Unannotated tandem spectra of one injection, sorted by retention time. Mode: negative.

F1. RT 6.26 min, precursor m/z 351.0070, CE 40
MZ|Abund
116.9946|13
178.9916|20
214.8902|19
214.9167|13
214.9921|21
216.9890|29
226.9931|16
234.9988|12
240.9891|21
242.9904|14
244.9835|25
246.9997|24
250.9920|16
262.9973|20
264.9890|14
266.9908|11
270.9998|27
283.0072|11
290.9915|100
302.9918|29
310.9921|59
330.9963|61

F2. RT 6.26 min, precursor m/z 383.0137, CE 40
MZ|Abund
178.9922|12
190.9948|12
211.0014|10
214.9960|11
215.8478|29
216.9926|11
218.9903|9
226.9925|14
228.9890|21
238.9933|19
256.9832|21
258.9996|15
266.9904|12
274.9987|14
276.9951|10
283.0003|17
302.9933|45
314.9928|20
322.9917|47
342.9960|39
363.0027|40
383.0081|100

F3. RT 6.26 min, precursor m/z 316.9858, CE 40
MZ|Abund
108.9897|2
112.9845|100
116.9948|3
132.9895|2
140.9949|2
180.9727|10
190.9921|3
198.9795|2
209.0022|2
218.9878|2
228.9886|8
236.9957|2
240.9889|2
247.0013|2
248.9595|2
248.9947|3
256.9821|12
266.9859|7
268.9810|3
276.9887|13
288.9887|2
296.9893|10

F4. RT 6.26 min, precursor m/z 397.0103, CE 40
MZ|Abund
202.9948|16
212.9988|12
233.0043|19
240.9879|37
250.9960|12
252.9914|16
253.0139|12
268.9884|24
272.9984|14
276.9949|16
288.9897|39
290.9850|40
308.9981|17
316.9924|34
328.2261|13
328.9913|18
329.2318|27
336.9989|42
351.2174|14
356.9959|48
377.0017|55
397.0056|100

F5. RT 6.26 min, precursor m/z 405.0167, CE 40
MZ|Abund
92.9953|16
190.9936|16
204.9906|14
215.7568|15
215.7778|81
228.9922|15
238.9956|14
240.9890|100
254.9882|14
260.9951|82
276.9938|28
278.9889|21
281.0027|87
288.9933|15
297.0002|22
301.0127|31
304.9910|27
321.0193|16
324.9885|58
344.9976|31
364.9986|52
384.9971|53

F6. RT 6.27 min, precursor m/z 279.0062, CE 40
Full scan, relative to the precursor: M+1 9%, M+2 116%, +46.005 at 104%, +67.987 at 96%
MZ|Abund
92.9946|13
96.9589|15
116.9948|19
130.9915|10
140.9948|11
142.9936|9
152.9962|7
180.9907|9
190.9921|53
192.9887|25
202.9915|10
210.9988|32
211.1333|18
214.8417|12
214.8683|10
218.9869|61
228.9890|12
230.9877|8
231.0079|23
238.9930|100
250.9918|8
259.0012|76

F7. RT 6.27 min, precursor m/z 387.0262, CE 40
MZ|Abund
92.9955|26
202.9924|48
216.9893|51
222.9989|75
238.9922|35
240.9889|46
243.0060|66
254.9898|28
263.0144|47
278.9908|27
282.9861|52
286.9948|48
290.9856|34
298.9986|26
300.9991|33
302.9925|29
306.9882|48
307.0097|36
318.9880|25
326.9951|86
346.9903|94
366.9941|100

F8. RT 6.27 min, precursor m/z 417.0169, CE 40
MZ|Abund
178.9937|40
202.9948|26
212.9980|23
216.9921|34
228.9925|31
240.9881|57
248.9981|28
252.9875|58
272.9958|67
288.9942|69
290.9859|58
293.0064|50
301.0051|41
309.0002|41
313.0078|31
316.9908|51
328.9895|38
336.9976|74
356.9938|82
373.2656|39
376.9981|92
397.0021|100

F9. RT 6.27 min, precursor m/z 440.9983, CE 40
MZ|Abund
112.9854|9
146.9620|13
174.9573|12
228.9921|11
237.1134|24
257.0051|9
264.9927|15
266.9907|19
292.9898|12
300.9972|26
304.9189|15
312.9957|11
314.9905|10
316.9883|36
336.9876|20
340.9973|15
361.0001|14
373.2591|100
380.9872|18
395.2456|13
400.9992|28
421.0069|28

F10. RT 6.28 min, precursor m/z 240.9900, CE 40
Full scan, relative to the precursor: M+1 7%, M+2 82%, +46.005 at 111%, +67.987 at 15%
MZ|Abund
92.9948|6
104.9527|5
104.9949|4
110.9746|6
116.9961|3
140.9947|4
142.9920|5
152.9947|7
154.9917|49
164.9979|3
173.0038|11
173.1200|4
180.9925|8
190.9922|5
192.9920|17
193.0103|5
200.9964|20
213.0005|2
215.2533|8
220.9866|43
221.0060|25
240.9932|100

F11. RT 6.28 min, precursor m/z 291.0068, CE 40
MZ|Abund
92.9955|12
108.9906|13
112.9859|11
116.9949|18
154.9916|37
164.9973|14
166.9918|19
178.9939|11
182.9890|11
186.9986|27
194.9889|11
202.9922|73
204.9889|79
220.9864|11
223.0000|43
230.9905|47
231.0110|12
240.9886|49
242.9901|25
250.9928|100
270.9830|37
271.0073|79

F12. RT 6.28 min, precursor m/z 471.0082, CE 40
MZ|Abund
92.9950|14
112.9852|13
178.9945|13
216.8549|57
216.9912|14
240.9919|21
266.9882|11
278.9885|19
300.9998|17
302.9903|11
306.9829|12
314.9892|13
326.9924|11
340.9892|12
342.9895|12
350.9909|12
362.9976|12
390.9958|24
410.9915|19
431.0052|31
451.0099|36
471.0045|100

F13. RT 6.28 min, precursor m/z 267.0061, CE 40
MZ|Abund
92.9958|7
116.9946|27
128.9967|7
140.9948|28
159.0065|6
176.9961|12
178.9923|64
180.9924|7
190.9945|16
197.0052|8
198.9991|29
199.1336|62
206.9872|53
207.0067|9
216.8480|7
216.9891|86
218.9900|21
219.0087|9
221.1154|25
226.9928|100
238.9971|10
247.0004|97

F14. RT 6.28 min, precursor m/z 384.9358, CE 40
MZ|Abund
112.9845|100
116.9962|2
180.9725|15
228.9924|4
238.9960|3
240.9886|9
248.9601|14
260.9944|5
264.9939|3
266.9907|3
267.1969|16
276.9886|6
278.9854|8
281.0038|5
285.0011|3
293.1763|9
296.9953|5
304.9914|5
316.9908|4
324.9973|10
344.9948|8
364.9968|9

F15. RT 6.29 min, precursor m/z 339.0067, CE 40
MZ|Abund
92.9946|25
116.9948|21
154.9921|15
182.9889|16
202.9927|29
204.9890|16
222.9992|16
230.9861|21
232.9866|19
238.9920|25
240.9888|14
248.9961|15
250.9926|39
252.9888|15
254.9850|26
259.0019|28
271.0031|19
278.9909|100
290.9850|51
298.9983|94
318.9924|55
324.0648|21

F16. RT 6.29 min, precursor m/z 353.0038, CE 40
MZ|Abund
116.9952|16
178.9921|35
193.0843|93
216.9889|59
222.0880|18
224.9977|18
226.9933|21
228.9883|50
244.9847|21
245.0046|19
247.0006|18
248.9946|34
252.9868|25
264.9882|93
266.9857|100
273.0003|28
284.9983|31
292.9878|72
304.9879|23
312.9888|95
332.9919|75
351.2144|26

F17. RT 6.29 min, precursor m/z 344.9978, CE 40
MZ|Abund
92.9945|15
140.9965|11
190.9919|25
214.2197|51
218.9860|17
228.9888|40
238.9960|14
240.9917|16
245.0052|13
256.9872|47
264.9875|100
266.9887|11
276.9939|34
278.9898|23
280.9813|37
284.9984|84
296.9958|17
304.9962|67
305.0022|66
309.2116|14
324.9992|85
327.2177|17

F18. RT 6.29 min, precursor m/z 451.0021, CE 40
MZ|Abund
214.9607|91
226.9907|41
240.9917|32
246.9991|58
267.0079|44
278.9901|35
287.0150|38
301.0012|34
302.9926|24
306.9803|47
307.0191|36
314.9897|21
326.9922|44
327.0285|22
342.9875|23
346.9931|39
350.9974|30
370.9878|22
390.9915|33
410.9991|37
431.0055|46
451.0080|100

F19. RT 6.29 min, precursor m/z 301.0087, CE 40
MZ|Abund
116.9946|46
132.9914|13
144.9897|15
164.9263|13
164.9959|17
166.9917|27
194.9869|26
200.9967|14
204.9886|32
212.9958|20
214.7700|29
214.9919|17
216.9890|25
221.0031|19
232.9870|53
233.0104|17
240.9930|100
252.9935|55
261.0011|67
272.9951|11
280.9905|61
281.0103|55

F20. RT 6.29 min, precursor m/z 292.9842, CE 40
MZ|Abund
68.9945|12
92.9945|51
96.9588|15
116.9945|12
130.9914|11
140.9950|11
157.0111|11
178.9918|28
185.0016|15
202.9927|11
204.9911|18
206.9875|13
212.9964|18
216.9886|29
224.9954|16
232.9852|13
233.0057|29
242.9857|32
244.9819|29
252.9877|100
264.9934|14
272.9991|89

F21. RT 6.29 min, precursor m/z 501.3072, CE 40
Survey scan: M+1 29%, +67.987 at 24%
MZ|Abund
57.0334|100
59.0127|30
99.0441|57
101.0233|33
125.0231|4
143.0346|3
213.1859|5
214.1941|18
214.2203|8
276.9900|7
279.2339|6
290.9865|3
296.9959|7
301.0001|8
317.0044|6
337.0087|8
357.0147|5
357.2652|25
357.3128|3
461.0034|3
481.0073|3
501.3082|69

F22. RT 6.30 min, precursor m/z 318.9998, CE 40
MZ|Abund
92.9946|13
112.9846|9
116.9946|27
154.9916|11
166.9923|15
182.9886|12
190.9926|15
202.9925|20
204.9892|32
210.9985|10
218.9871|13
228.9917|12
230.9897|12
232.9837|29
238.9927|30
250.9921|21
254.9851|14
259.0015|26
270.9849|12
278.9906|100
290.9855|23
298.9928|74

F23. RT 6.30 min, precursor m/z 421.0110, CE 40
MZ|Abund
178.9944|13
216.9178|32
228.9875|25
256.9873|15
264.9935|19
266.9903|19
276.9946|13
292.9868|11
312.9949|17
314.9913|13
315.2580|13
316.9905|14
320.9985|15
332.9985|13
340.9923|50
352.9904|13
357.2594|16
360.9988|39
375.2802|15
380.9965|41
400.9993|50
421.0087|100

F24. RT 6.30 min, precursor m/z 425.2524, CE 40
MZ|Abund
57.0335|16
85.0647|13
112.9846|11
211.1703|11
215.9857|25
240.9903|9
243.1002|11
276.9917|9
290.9874|7
297.2449|8
300.9980|12
311.0904|7
313.2754|23
316.9867|7
324.9931|19
344.9931|13
357.2649|100
364.9818|24
379.2432|11
384.9907|27
404.9950|24
425.2538|86

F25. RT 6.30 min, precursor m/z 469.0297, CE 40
MZ|Abund
92.9954|14
112.9854|20
214.8096|100
228.9903|17
264.9893|86
266.9894|18
278.9904|26
284.9965|88
300.9847|18
305.0036|78
325.0089|58
328.9897|16
340.9881|12
342.9890|13
345.0182|39
348.9991|20
365.0275|14
368.9992|24
389.0063|12
409.0098|23
429.0055|28
449.0109|35

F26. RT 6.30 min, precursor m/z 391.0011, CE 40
MZ|Abund
78.9586|10
116.9960|9
178.9947|9
214.9946|12
216.9897|28
242.9907|11
262.9979|12
264.9942|18
266.9861|76
286.9913|42
290.9938|17
300.9959|16
302.9918|32
304.9896|11
306.9996|16
311.0012|13
322.9968|9
330.9891|33
331.2489|26
350.9954|47
371.0016|39
391.0038|100

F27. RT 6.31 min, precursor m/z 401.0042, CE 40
MZ|Abund
178.9940|9
216.9910|11
228.9886|24
252.9929|12
256.9834|24
264.9933|15
266.9847|16
273.0002|9
276.9889|20
281.0814|14
290.9903|20
292.9832|19
296.9960|20
300.9970|27
312.9960|10
317.0085|9
320.9999|22
332.2527|17
340.9911|64
360.9987|48
380.9933|50
401.0055|100

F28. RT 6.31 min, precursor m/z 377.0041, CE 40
MZ|Abund
92.9946|18
202.9925|15
215.0994|35
240.9882|32
242.9861|20
251.1687|14
266.9899|15
268.9885|38
276.9942|25
288.9954|29
290.9908|27
291.1972|21
292.9817|45
296.9970|35
309.1736|13
309.2119|49
313.1809|22
316.2578|20
316.9927|50
337.0007|49
357.0030|47
377.0014|100

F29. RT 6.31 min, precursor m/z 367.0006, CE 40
MZ|Abund
116.9960|10
202.9927|14
216.9919|12
223.0000|16
238.9914|18
240.9891|38
243.0090|9
250.9971|10
259.0002|17
266.9922|18
278.9910|27
286.9992|19
290.9908|9
298.9977|10
301.0000|10
306.9875|52
307.0141|11
308.0729|10
326.9939|53
347.0000|59
352.0639|9
366.9972|100

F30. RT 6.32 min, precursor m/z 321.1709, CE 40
MZ|Abund
92.9947|21
95.0491|27
125.0960|33
151.0756|66
204.9911|19
212.9965|17
214.9928|15
215.1918|18
216.9889|31
232.9860|17
236.9953|18
240.9880|46
252.9882|58
254.9857|42
260.9980|34
265.1443|29
272.9958|25
280.9881|39
281.0138|24
300.9964|91
303.1609|16
321.1707|100

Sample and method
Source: Triticum aestivum
MS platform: Thermo Q Exactive HF-X Orbitrap
Extract: 80% methanol
Material: grain
Strain: Zhoumai 22
Method: negative polarity, C18
Sample: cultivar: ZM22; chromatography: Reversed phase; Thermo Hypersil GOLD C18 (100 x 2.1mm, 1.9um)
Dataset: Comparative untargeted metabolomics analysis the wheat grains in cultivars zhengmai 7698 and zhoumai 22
